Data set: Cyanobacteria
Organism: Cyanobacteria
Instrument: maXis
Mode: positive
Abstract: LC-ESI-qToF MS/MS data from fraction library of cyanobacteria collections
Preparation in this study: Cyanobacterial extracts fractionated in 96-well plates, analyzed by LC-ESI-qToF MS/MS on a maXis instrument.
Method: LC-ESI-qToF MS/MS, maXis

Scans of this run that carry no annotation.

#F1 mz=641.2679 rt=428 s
**Vs (50-100%)** 641.2584
**S (15-50%)** 639.2726	639.4021
**M (4-15%)** 150.1000	163.9691	303.1862	363.1535	463.2571	486.2077	491.2048	492.2086	492.2498	494.2009	495.1988	515.2265	518.2236	523.2404	536.2390	537.2449	547.2309	548.2325	552.2478	564.2349	565.2477	568.2260	610.7333	621.2726	623.2451

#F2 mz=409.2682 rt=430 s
**Vs (50-100%)** 409.2662
**M (4-15%)** 164.9111	188.0993	191.0012	228.1004	233.1267	235.1703	254.1448	292.1877	304.0823	307.1776	307.2954	308.1426	311.2600	324.1192	332.1410	343.2190	347.1165	376.2802	377.1105	379.6930	381.1604	391.2517	393.1200	393.3094	398.2272	407.2637	407.3357

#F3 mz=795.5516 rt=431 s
**Vs (50-100%)** 795.5445
**M (4-15%)** 135.0059	185.1221	247.2027	268.9728	314.2942	397.1078	456.2075	458.3228	460.0330	465.2516	466.5533	469.3734	477.8283	537.2319	538.7885	553.2242	562.1620	565.4344	607.2318	623.1769	665.4680	697.7609	725.7430	749.6960	775.7222	783.6863
**W (0-4%)** 702.7478

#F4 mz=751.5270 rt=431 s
**Vs (50-100%)** 751.5163
**M (4-15%)** 151.1456	155.1083	281.2128	367.1777	421.6823	422.2756	536.2597	569.2935	606.8983	619.8425	622.7498	643.2552	647.5024	653.2635	659.2444	691.0789	700.4501	734.2935	739.1393	749.9358
**W (0-4%)** 182.0908	222.9534	307.2906	406.8685	651.7383	653.7615	681.1682

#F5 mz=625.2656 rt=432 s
**Vs (50-100%)** 625.2624
**S (15-50%)** 493.1874	502.2269	517.2209	520.2377	548.2354	566.2485
**M (4-15%)** 349.1736	392.8554	434.2050	459.2155	476.2096	478.2223	479.2097	480.2022	494.1821	494.2424	503.2176	519.2281	521.2359	522.2236	538.2247	545.2409	547.2311	567.2485	580.2551	607.2538	623.3628

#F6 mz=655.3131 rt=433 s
**Vs (50-100%)** 655.3094
**S (15-50%)** 547.2678	563.2652	565.2813	582.2730	591.2540	653.4217
**M (4-15%)** 181.0233	271.1019	390.3936	402.7557	481.4242	503.2002	508.2658	516.6960	524.2380	535.2637	536.3194	550.2217	568.2631	581.2357	584.2914	592.2523	597.2504	637.2956	639.8268	649.8441	653.2874

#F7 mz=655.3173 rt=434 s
**Vs (50-100%)** 655.3130
**S (15-50%)** 563.2620	591.2552	653.4221
**M (4-15%)** 479.2473	481.2171	489.2616	507.2375	508.2421	517.2617	518.2223	527.2345	547.2679	553.2812	565.2900	569.2273	581.2593	582.2661	583.2908	583.3460	584.2838	592.2551	596.2678	597.2767	609.2687	637.3060	638.3157	653.2548

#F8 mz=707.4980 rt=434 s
**Vs (50-100%)** 707.4906
**M (4-15%)** 222.1103	317.2015	705.4214
**W (0-4%)** 120.0803	186.0142	226.9476	235.2132	336.2636	384.2443	457.8502	461.2635	478.2029	493.2792	518.2268	537.3853	550.2511	560.5092	580.4317	616.7943	621.4147	637.3127	645.9338	665.2836	704.4543	705.2047	705.9501

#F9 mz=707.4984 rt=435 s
**Vs (50-100%)** 707.4897
**W (0-4%)** 133.0887	275.1568	279.1406	326.3230	385.2319	410.8690	437.2363	476.2244	481.8439	491.7330	504.3094	506.3072	562.2066	587.2413	587.4149	594.8138	620.2986	622.1391	623.2765	624.2458	657.0182	702.8385	703.4296	703.5463	705.2437	705.3290	705.4827

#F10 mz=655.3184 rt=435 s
**Vs (50-100%)** 655.3118
**S (15-50%)** 653.4194
**M (4-15%)** 201.0914	348.2967	424.8604	478.2375	479.2086	489.1941	498.7534	526.2363	533.2405	537.2524	547.2531	553.2241	554.2453	563.2641	565.2800	578.0891	581.2529	583.2900	584.2884	591.2628	592.2559	609.2640	636.2828	637.3005	638.3234	653.2407

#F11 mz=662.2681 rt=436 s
**Vs (50-100%)** 195.0050	208.0572	231.1223	266.1762	333.1719	381.2303	405.1481	448.8195	454.7124	504.2670	508.7688	514.7035	545.2480	552.2578	559.7506	560.2216	560.2640	567.2491	567.2966	569.2413	577.0510	610.7487	611.7624	618.2382	651.2808	659.3621	660.2560	660.7427

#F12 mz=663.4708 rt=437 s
**Vs (50-100%)** 663.4651
**S (15-50%)** 661.2620
**M (4-15%)** 661.7627
**W (0-4%)** 195.0049	223.1138	306.2796	311.1826	317.2119	356.0843	395.1943	495.3629	531.2062	551.2549	553.0742	553.2142	554.2404	559.7597	560.1883	561.0225	561.2557	566.2124	605.9032	614.7117	616.9914	618.2647	643.2499	653.2882	657.2629

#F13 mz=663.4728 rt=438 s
**Vs (50-100%)** 663.4656
**S (15-50%)** 661.2631
**W (0-4%)** 273.1771	334.2737	490.2733	493.7699	495.3688	511.5427	518.8795	524.1943	525.1933	541.8422	553.2156	554.2158	555.1951	567.2156	577.2390	579.7797	587.2320	589.2382	610.7488	637.7800	644.2301	648.2420	648.7899	661.7646	661.8708

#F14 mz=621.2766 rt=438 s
**Vs (50-100%)** 619.4354
**S (15-50%)** 548.2407
**M (4-15%)** 126.8829	145.0494	167.0960	219.2099	252.2668	291.1962	292.8969	305.2044	315.1347	345.2354	431.8262	458.2548	464.2177	492.2497	502.2060	531.2020	538.2285	544.6674	544.8207	549.2589	561.1077	566.2537	606.2368	614.7001	618.4908	621.2728

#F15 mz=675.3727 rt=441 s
**Vs (50-100%)** 349.1761
**S (15-50%)** 350.1776	350.2980
**M (4-15%)** 178.0847	212.1539	226.9462	306.1370	325.2633	360.8802	362.8391	418.1956	419.3157	449.2455	451.1416	472.9161	497.3632	515.3987	520.3493	533.2038	539.1999	545.1598	593.2712	603.2266	609.7801	631.8224	639.2333	672.2948	673.4710

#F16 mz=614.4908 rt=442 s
**Vs (50-100%)** 415.2448	614.4910
**S (15-50%)** 105.0777	133.0863	135.0914	163.1267	207.0048	222.1397	281.2060	281.2360	284.0971	285.1346	288.2418	328.9467	362.8351	387.2109	416.2507	476.2285	532.1929	536.2365	539.1029	547.8162	548.1982	550.8110	575.2926	591.6528	604.1848	608.7333

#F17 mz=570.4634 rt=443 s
**Vs (50-100%)** 133.1001	177.1134	179.0472	179.1164	180.9592	226.1686	226.9527	278.1007	339.2849	340.1245	350.1898	350.6705	371.2396	372.2292	393.2107	408.2990	413.0140	422.2388	456.8071	476.7673	490.7404	492.1214	506.8133	512.1503	555.4078	559.3550	567.5093
**S (15-50%)** 133.0840

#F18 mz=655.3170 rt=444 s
**Vs (50-100%)** 655.3108
**S (15-50%)** 653.2914
**M (4-15%)** 536.2173	539.2200	543.2294	563.2645	564.2693	581.2823	582.2736	589.2386	591.2625	637.2977	638.3019	645.2626	645.7601
**W (0-4%)** 506.2314	516.2053	516.2394	517.2582	523.2327	527.2047	543.7337	550.2345	554.2847	557.7422	592.2525	622.7349	653.3967

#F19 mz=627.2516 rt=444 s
**Vs (50-100%)** 625.2645	627.2432
**S (15-50%)** 521.2124	540.2308	541.2503	547.2266	549.2335	567.2273	568.2214	607.2491
**M (4-15%)** 424.2546	453.2027	463.2147	467.2000	481.2585	495.2344	505.2211	506.2209	508.2267	519.2345	523.2462	530.2264	539.2261	548.2342	550.2100	566.2515	578.7543	609.2489

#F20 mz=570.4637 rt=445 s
**Vs (50-100%)** 371.2265
**S (15-50%)** 133.0818	177.1083	187.1234	232.0764	308.3033	313.2710	353.6548	358.2473	424.1591	453.1857	453.8173	460.8445	477.8289	531.8029	542.0459	551.1990	567.2954	568.3230
**M (4-15%)** 275.0951	285.1684	301.1635	393.2107	439.2737	450.3091	547.1924	550.6571	568.4011

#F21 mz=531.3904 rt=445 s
**Vs (50-100%)** 531.3859
**M (4-15%)** 115.0821	128.9515	176.9892	226.9595	329.1010	353.7784	365.8023	370.8827	421.3191	435.7974	463.3860	465.3761	484.4294	496.8572	511.4120	518.3489	521.2349	529.4161
**W (0-4%)** 324.1407	324.8362	334.8597	430.9166	483.3829

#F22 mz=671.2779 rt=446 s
**Vs (50-100%)** 671.2714
**M (4-15%)** 483.2045	567.2586	584.2619	585.2642	593.2391	653.2623	669.2896
**W (0-4%)** 438.2024	441.2168	468.2565	484.2028	510.1827	519.1971	521.2158	522.2195	539.2567	540.2728	541.2750	568.2570	569.2288	581.2365	594.2450	611.2494	625.2632	654.2641	667.4362	669.2483

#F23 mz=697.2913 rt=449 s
**Vs (50-100%)** 697.2853
**S (15-50%)** 597.2665
**M (4-15%)** 226.9548	381.0006	387.2811	424.8844	533.2045	534.2125	535.4320	536.4390	551.1844	567.2520	568.2690	568.3624	569.2608	581.2389	582.2466	596.2585	598.2634	610.8856	618.8265	622.1929	624.2003	642.9971	643.2797	665.2620	686.1805	693.2433

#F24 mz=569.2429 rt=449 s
**Vs (50-100%)** 569.2394
**S (15-50%)** 510.2250	525.2464
**M (4-15%)** 177.1081	241.0668	251.2116	259.1793	294.9369	321.1336	383.8419	397.3454	404.7912	421.1603	430.9078	449.2786	452.8463	466.2368	494.3354	511.2179	519.1949	526.2357	538.2244	538.2803	539.2038	540.1840	554.2774	567.3145	567.4992

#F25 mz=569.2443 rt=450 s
**Vs (50-100%)** 569.2366
**S (15-50%)** 567.3456
**M (4-15%)** 153.1093	158.9648	237.2317	269.0639	294.1546	314.2726	362.9278	371.2119	385.2022	419.1113	433.1915	449.2153	451.2001	452.5244	453.7573	462.7901	496.1869	504.8475	511.7625	526.2493	537.2030	538.2178	548.3563	566.0492	566.5844	567.2941

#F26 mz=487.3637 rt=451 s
**Vs (50-100%)** 487.3600
**M (4-15%)** 130.0885	271.3279	293.0531	306.8787	335.8543	342.2642	357.1025	360.8774	361.6643	383.0624	385.2665	387.8610	391.6646	406.2220	407.1532	410.8685	430.8210	441.2458	447.3022	450.1903	453.2275	457.8622	484.3148	484.7530	484.8581	485.3009	485.3393

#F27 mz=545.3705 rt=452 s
**Vs (50-100%)** 545.3627
**M (4-15%)** 158.9591	204.0799	213.1172	217.0783	264.9207	287.1445	363.1592	363.2028	390.3935	398.2387	403.2310	425.1185	427.3333	443.3332	444.2682	457.0705	464.1828	473.7167	482.5427	487.3609	492.7128	498.1752	499.0019	510.4937	510.5746	536.4068	543.1349

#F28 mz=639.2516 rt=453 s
**Vs (50-100%)** 639.2434
**S (15-50%)** 538.2179
**M (4-15%)** 158.9767	275.0915	301.1696	374.9141	375.2649	378.2086	467.3700	479.2037	480.2104	493.1873	494.1877	503.2084	504.2029	536.2582	539.2246	551.2311	554.2540	565.2049	565.2717	582.2808	585.2840	636.4045	637.2267	637.2664	637.2844	637.3630

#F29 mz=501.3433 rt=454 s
**Vs (50-100%)** 501.3376
**M (4-15%)** 105.0695	158.9591	208.1373	217.1047	226.9534	235.0694	242.2519	259.0223	303.0728	315.2897	319.1335	320.1251	362.6833	362.9233	374.1360	379.1537	380.1658	397.1868	408.3871	423.1223	430.2347	443.3324	444.3399	447.7991	460.2845	491.3000	499.3440

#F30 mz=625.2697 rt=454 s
**Vs (50-100%)** 623.2792
**S (15-50%)** 477.1916	561.2479	562.2496	625.2671
**M (4-15%)** 165.0719	242.9184	246.1022	295.2412	416.1706	433.2164	444.8389	445.2126	461.1956	488.5554	491.2162	517.2261	518.2215	521.2162	531.2242	533.2463	533.7778	545.4086	600.2672	605.2382	622.4436	623.3740	623.4134

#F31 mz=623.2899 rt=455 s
**Vs (50-100%)** 623.2836
**S (15-50%)** 561.2452
**M (4-15%)** 562.2534	563.2523	621.4536
**W (0-4%)** 197.0250	453.3504	474.2261	486.8468	499.8245	503.1763	503.2343	506.7230	514.8423	522.2844	533.2412	545.2126	547.2599	550.1987	564.2591	574.2623	577.2319	604.5218	615.2271	617.2034	619.4305	620.4431	621.4105

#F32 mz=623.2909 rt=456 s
**Vs (50-100%)** 623.2848
**S (15-50%)** 561.2498
**M (4-15%)** 533.2540	562.2513	563.2587
**W (0-4%)** 226.9536	252.2094	283.2152	370.1046	375.1144	378.2318	452.2492	486.2396	488.2458	517.2578	536.2619	545.2195	546.2572	547.2334	564.2773	573.2490	587.7133	602.4703	605.2302	620.3148	620.4399	620.9001	621.2830

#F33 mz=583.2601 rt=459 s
**Vs (50-100%)** 583.2537
**M (4-15%)** 539.2299	540.2345	554.2452	555.2662	565.2430	568.2252	569.2313	580.3915	581.2352
**W (0-4%)** 121.0593	310.3721	316.2343	380.8728	449.1949	460.8145	483.0984	490.5992	501.4016	503.1278	515.1184	516.7188	536.2109	541.2148	571.3658	580.3078	581.3245	581.3739

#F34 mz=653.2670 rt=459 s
**Vs (50-100%)** 653.2614
**S (15-50%)** 521.2185	566.2512
**M (4-15%)** 407.0131	459.2180	463.2488	467.2457	476.2406	481.2017	494.2120	495.2284	509.2537	511.2320	519.2342	522.2153	533.2202	538.2137	542.8709	551.2248	553.2195	567.2447	581.3044	593.2394	594.2750	611.3094	637.2517	650.2605	651.2407

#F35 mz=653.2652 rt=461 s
**Vs (50-100%)** 653.2582
**M (4-15%)** 205.0193	241.1041	263.1227	322.2762	409.2767	505.2218	510.2262	520.2718	521.2192	532.2389	536.2191	537.2122	554.2458	559.8303	564.2251	565.2381	566.2477	567.2578	577.2412	581.2543	593.2350	633.7195	638.2621	645.2959	651.1361	651.2403	651.5284

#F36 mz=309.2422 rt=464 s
**Vs (50-100%)** 309.2403
**S (15-50%)** 253.2521	291.1386	307.2202
**M (4-15%)** 114.8814	122.0511	156.0367	168.9197	231.1040	241.0793	248.1517	249.2503	260.8772	267.1259	277.1296	279.0540	280.1156	283.1417	306.7290	307.1620	307.2695

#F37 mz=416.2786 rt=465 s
**Vs (50-100%)** 416.2730
**M (4-15%)** 145.0109	177.1109	213.0156	266.1825	305.2493	307.1719	307.6848	309.1179	327.2654	346.2083	354.8683	357.1855	360.1256	372.2137	375.2457	393.2539	397.8179	413.2666	414.2460	414.2836

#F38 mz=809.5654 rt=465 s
**Vs (50-100%)** 809.5583
**M (4-15%)** 205.1277	305.1729	318.1910	326.2474	335.2604	341.2747	419.2136	478.2243	488.2332	521.7939	543.1631	621.2505	641.2324	649.7327	672.0613	688.6427	700.5079	711.9433	721.3903	731.7068	743.8489	749.7776	769.8129	805.0190	807.3914	807.4733	807.5318

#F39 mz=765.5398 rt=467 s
**Vs (50-100%)** 765.5302
**M (4-15%)** 151.1453	255.0716	283.1916	288.9243	307.2621	319.2138	422.1602	426.8680	497.2378	594.4340	605.7454	696.8293	719.1348	722.2552	724.7232	762.2921	762.5175	763.2761	763.4905	763.5587
**W (0-4%)** 442.2940	456.2236	467.3825	574.4518	607.2845	689.2789	762.3740

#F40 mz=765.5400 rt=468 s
**Vs (50-100%)** 765.5307
**M (4-15%)** 320.0967	329.2108	489.2134	540.4017	567.2766	607.2903	697.3189	719.8871	761.4142
**W (0-4%)** 150.0902	226.9383	332.1951	353.2467	382.7199	405.3882	443.2537	484.3239	485.2792	495.2920	509.2893	547.2292	552.3909	571.0135	571.3893	636.4480	672.4017	763.5323

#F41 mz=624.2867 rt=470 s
**Vs (50-100%)** 606.2720	624.2823
**S (15-50%)** 501.2273	503.2368	607.2698
**M (4-15%)** 311.2599	320.2892	326.9092	345.1907	356.2759	383.3355	402.0531	409.2969	415.1767	420.2371	438.2105	459.2478	483.2603	487.2202	492.2610	529.2492	531.2516	539.4769	545.4244	546.2507	547.2491	572.9606	608.2763

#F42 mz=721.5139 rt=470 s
**Vs (50-100%)** 721.5068
**M (4-15%)** 457.2325	542.6946
**W (0-4%)** 147.0795	165.1258	184.0728	188.0310	226.9534	265.1899	329.2079	373.1821	392.1851	409.1963	415.2254	437.7273	447.1679	465.1914	513.1552	580.8101	583.0716	599.3122	612.4417	634.2910	676.5423	677.3294	713.5746	717.4877	719.4937

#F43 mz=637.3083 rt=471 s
**Vs (50-100%)** 637.3017
**S (15-50%)** 561.2478
**M (4-15%)** 547.2700	562.2526	563.2615	564.2648
**W (0-4%)** 329.2055	467.3748	475.2087	489.2228	506.2595	515.2444	523.9553	533.2472	534.2466	535.2679	536.2534	538.3183	543.2381	548.2656	549.2420	565.2551	566.2545	573.2575	593.2405	611.2350	634.4340	635.4340

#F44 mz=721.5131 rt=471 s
**Vs (50-100%)** 721.5055
**W (0-4%)** 226.9567	295.1934	296.8919	307.2241	309.1598	344.9169	364.1555	378.3170	422.2875	424.2612	436.8779	461.7674	469.2566	514.2285	523.2373	530.2613	544.2394	602.7665	604.7667	614.7831	629.2078	651.2703	656.4055	673.0261	687.3266	718.8740	719.4908

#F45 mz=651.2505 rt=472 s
**Vs (50-100%)** 451.2510	491.2239	495.2376	552.2291	568.2680
**S (15-50%)** 158.9651	334.3096	384.1774	424.7123	453.2361	466.2133	466.8452	508.2304	508.2835	516.2479	522.2513	524.2366	534.2626	534.9326	536.2362	553.2366	560.2398	567.2596	578.2415	581.7886	582.2736	614.7683	649.4426

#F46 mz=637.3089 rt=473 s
**Vs (50-100%)** 637.3011
**M (4-15%)** 467.3750	533.2525	546.2642	561.2490	562.2532	563.2568	564.2693	573.2466
**W (0-4%)** 226.9524	329.1980	431.9293	473.1886	473.2333	488.2292	493.2318	503.2093	517.2496	518.2577	518.7068	534.2349	535.2313	535.2667	547.2652	548.2469	552.2346	591.2947	635.4239

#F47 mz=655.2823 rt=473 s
**Vs (50-100%)** 655.2775
**S (15-50%)** 481.2160	539.2186	568.2651	595.2534	653.2618
**M (4-15%)** 449.2242	459.2812	477.2167	482.2240	495.2371	496.2466	508.2390	511.2256	522.2254	531.2934	533.2571	534.2634	551.2585	552.2332	554.2398	556.2692	569.2669	570.2720	577.2437	589.1140	609.2756	637.2506

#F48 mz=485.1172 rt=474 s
**Vs (50-100%)** 485.1124
**W (0-4%)** 98.0582	130.0841	132.9876	145.1184	189.1271	204.1455	247.7319	301.0598	313.2802	341.0800	370.8712	372.3369	388.1830	399.7578	400.2115	412.1570	420.2443	426.1865	443.1744	446.3014	449.7729	452.2488	453.2838	460.1099	470.3257	479.5659	483.2814

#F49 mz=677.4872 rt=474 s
**Vs (50-100%)** 677.4814
**W (0-4%)** 127.0443	136.9275	168.1369	177.0924	201.1224	226.9516	270.9775	407.1497	471.1388	492.9254	547.2390	550.7365	553.2148	555.1921	574.3242	587.1930	590.2257	595.2216	615.6427	615.7711	617.2735	634.5218	653.0856	665.8327	673.5380	674.3582	675.3679

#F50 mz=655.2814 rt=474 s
**Vs (50-100%)** 655.2735
**S (15-50%)** 451.2465	533.2560	568.2603	569.2644	595.2584	653.2634
**M (4-15%)** 177.1083	188.0720	265.1673	298.1384	327.1901	353.2170	443.1576	449.2411	459.2805	463.2532	481.2178	495.2357	496.2459	524.2930	539.2070	550.2260	552.2666	567.2607	570.2722	595.1002	597.2882

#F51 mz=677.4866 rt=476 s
**Vs (50-100%)** 677.4808
**W (0-4%)** 188.1020	230.1218	277.2649	305.2530	377.2574	441.2532	462.8120	474.9505	481.1974	501.7047	530.0601	531.2292	551.8394	563.0894	563.3444	563.7460	565.3208	567.9266	629.2234	643.8105	659.3210	670.6845	671.7520	673.3779	674.3693	675.2592	675.2995
